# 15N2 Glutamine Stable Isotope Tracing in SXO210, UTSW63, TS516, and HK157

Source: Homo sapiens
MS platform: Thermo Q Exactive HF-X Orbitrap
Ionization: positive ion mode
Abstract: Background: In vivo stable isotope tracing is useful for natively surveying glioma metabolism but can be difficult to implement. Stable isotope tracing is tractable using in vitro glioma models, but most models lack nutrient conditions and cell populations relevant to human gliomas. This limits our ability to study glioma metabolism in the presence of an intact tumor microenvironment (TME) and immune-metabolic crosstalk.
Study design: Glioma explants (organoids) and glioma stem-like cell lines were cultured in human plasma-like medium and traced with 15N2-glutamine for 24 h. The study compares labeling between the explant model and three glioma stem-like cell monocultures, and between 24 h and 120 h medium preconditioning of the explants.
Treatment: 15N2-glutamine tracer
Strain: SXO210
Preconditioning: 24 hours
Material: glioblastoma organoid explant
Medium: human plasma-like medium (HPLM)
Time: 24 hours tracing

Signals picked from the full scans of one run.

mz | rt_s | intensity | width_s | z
262.200 | 840 | 2.4e5 | 77 | -
113.071 | 840 | 2.3e5 | 72 | -
275.977 | 840 | 1.9e5 | 23 | -
84.044 | 840 | 1.8e5 | 35 | -
89.071 | 840 | 1.8e5 | 55 | -
405.198 | 840 | 1.5e5 | 65 | -
170.128 | 840 | 1.2e5 | 54 | -
118.084 | 840 | 1.1e5 | 7 | -
130.086 | 840 | 1.1e5 | 55 | -
293.097 | 840 | 8.7e4 | 25 | -
164.128 | 840 | 8.3e4 | 21 | -
182.031 | 840 | 6.1e4 | 14 | -
194.997 | 840 | 6.0e4 | 52 | -
245.112 | 840 | 4.9e4 | 75 | -
398.849 | 840 | 3.9e4 | 25 | -
87.092 | 840 | 3.5e4 | 14 | -
297.099 | 840 | 3.4e4 | 10 | -
168.113 | 840 | 3.3e4 | 12 | -
466.139 | 840 | 3.2e4 | 36 | -
86.060 | 841 | 2.3e5 | 74 | -
383.216 | 841 | 1.4e5 | 79 | -
266.151 | 841 | 6.3e4 | 65 | -
119.126 | 841 | 5.7e4 | 8 | -
224.127 | 841 | 5.7e4 | 54 | -
118.111 | 841 | 4.4e4 | 5 | -
389.228 | 841 | 3.7e4 | 12 | -
209.012 | 841 | 3.6e4 | 20 | -
382.875 | 841 | 3.4e4 | 7 | -
520.330 | 841 | 3.2e4 | 22 | -
240.010 | 842 | 1.5e5 | 57 | -
311.133 | 842 | 1.1e5 | 68 | -
200.058 | 842 | 1.1e5 | 58 | -
213.093 | 842 | 7.8e4 | 25 | -
193.133 | 842 | 7.6e4 | 31 | -
388.126 | 842 | 6.3e4 | 58 | -
418.891 | 842 | 3.6e4 | 22 | -
465.142 | 843 | 1.1e5 | 59 | -
313.174 | 843 | 8.7e4 | 32 | -
88.060 | 843 | 3.2e4 | 47 | -
283.174 | 843 | 3.1e4 | 28 | -
